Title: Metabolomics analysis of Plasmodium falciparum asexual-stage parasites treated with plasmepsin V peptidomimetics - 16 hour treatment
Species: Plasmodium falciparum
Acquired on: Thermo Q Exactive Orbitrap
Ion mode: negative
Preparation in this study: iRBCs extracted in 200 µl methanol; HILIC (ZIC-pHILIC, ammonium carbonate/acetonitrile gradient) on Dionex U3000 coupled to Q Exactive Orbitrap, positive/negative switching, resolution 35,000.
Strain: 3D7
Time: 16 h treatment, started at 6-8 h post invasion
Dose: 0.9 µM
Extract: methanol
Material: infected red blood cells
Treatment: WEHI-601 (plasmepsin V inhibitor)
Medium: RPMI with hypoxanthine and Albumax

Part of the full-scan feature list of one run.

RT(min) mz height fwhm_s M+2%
10.71 793.085 1.0e5 6 -
10.71 171.139 7.0e4 39 -
10.71 921.031 7.0e4 3 -
10.71 239.140 6.9e4 10 -
10.71 105.936 6.3e4 21 -
10.71 116.935 6.3e4 150 -
10.73 576.967 3.3e5 9 -
10.73 554.985 2.8e5 8 -
10.73 487.306 2.6e5 13 44
10.73 510.993 1.7e5 9 -
10.73 136.040 1.6e5 13 -
10.73 482.116 9.5e4 5 -
10.73 233.103 6.9e4 8 -
10.73 390.168 6.0e4 7 -
10.74 660.950 1.9e5 7 -
10.74 682.932 1.0e5 9 -
10.74 638.969 6.8e4 8 -
10.74 788.899 5.6e4 5 -
10.76 455.932 1.1e5 7 -
10.76 189.943 6.1e4 93 -
10.76 126.020 6.0e4 8 -
10.77 116.072 3.0e5 13 -
10.77 742.501 1.1e5 12 -
10.77 488.917 7.9e4 12 -
10.77 147.049 5.3e4 11 -
10.79 240.047 1.1e5 13 -
10.79 119.035 1.0e5 19 -
10.80 151.015 1.5e5 198 -
10.80 390.001 1.0e5 12 -
10.80 495.965 8.1e4 10 -
10.80 473.983 6.8e4 10 -
10.80 228.956 6.0e4 58 -
10.82 411.983 1.3e5 11 -
10.82 346.011 1.1e5 10 -
10.82 247.167 1.0e5 8 -
10.82 284.037 8.7e4 11 -
10.82 262.029 6.9e4 10 -
10.82 324.029 6.7e4 10 -
10.82 306.019 6.4e4 10 -
10.84 170.080 2.8e5 15 -
10.84 215.065 2.8e5 13 -
10.84 623.914 8.2e4 10 -
10.84 145.979 5.9e4 27 -
10.85 283.164 1.9e5 11 -
10.85 593.937 9.6e4 12 -
10.85 659.910 9.2e4 13 -
10.85 451.975 5.3e4 11 -
10.87 214.070 2.5e5 14 -
10.87 487.973 1.2e5 11 -
10.87 447.981 7.9e4 11 -
10.87 517.947 7.9e4 12 -
10.88 553.945 1.5e5 13 -
10.88 391.438 6.0e4 14 -
10.90 382.174 2.4e5 16 -
10.90 379.882 6.5e4 14 -
10.90 601.930 5.9e4 11 -
10.91 199.171 7.2e4 188 -
10.91 765.876 5.3e4 12 -
10.93 273.917 6.3e4 13 -
10.95 288.157 3.2e5 25 -
10.95 335.900 7.0e4 69 -
10.96 802.746 8.1e4 24 -
10.98 272.922 2.7e5 88 -
10.98 652.789 1.6e5 36 -
10.98 101.981 1.5e5 16 -
10.98 389.877 1.2e5 16 -
10.98 145.971 1.2e5 15 -
10.98 559.815 1.1e5 14 -
10.98 313.909 9.1e4 12 -
10.98 462.869 8.5e4 22 -
10.98 207.945 8.3e4 18 -
10.98 229.935 7.8e4 82 -
10.98 568.833 6.3e4 22 -
10.98 1098.656 6.2e4 18 -
11.00 930.692 2.5e5 43 -
11.00 378.886 2.4e5 70 -
11.00 579.812 9.3e4 15 -
11.00 368.384 9.1e4 20 -
11.00 1036.657 8.6e4 19 -
11.00 632.795 7.9e4 10 -
11.01 1014.675 1.1e5 43 -
11.01 348.388 9.1e4 20 -
11.03 718.763 2.8e5 37 -
11.03 401.370 7.3e4 18 -
11.04 356.904 1.2e5 84 -
11.04 314.900 9.1e4 17 -
11.04 685.779 7.4e4 15 -
11.04 665.780 7.1e4 14 -
11.06 431.868 6.3e4 15 -
11.06 453.850 5.4e4 12 -
11.06 364.874 5.3e4 16 -
11.08 546.824 3.4e5 59 -
11.08 233.021 1.2e5 14 -
11.08 908.711 1.1e5 48 -
11.08 507.836 5.7e4 56 -
11.09 590.815 9.8e4 58 -
11.09 336.898 6.8e4 51 -
11.09 233.078 6.2e4 12 -
11.11 402.872 5.7e4 59 -
11.14 268.924 2.8e5 82 -
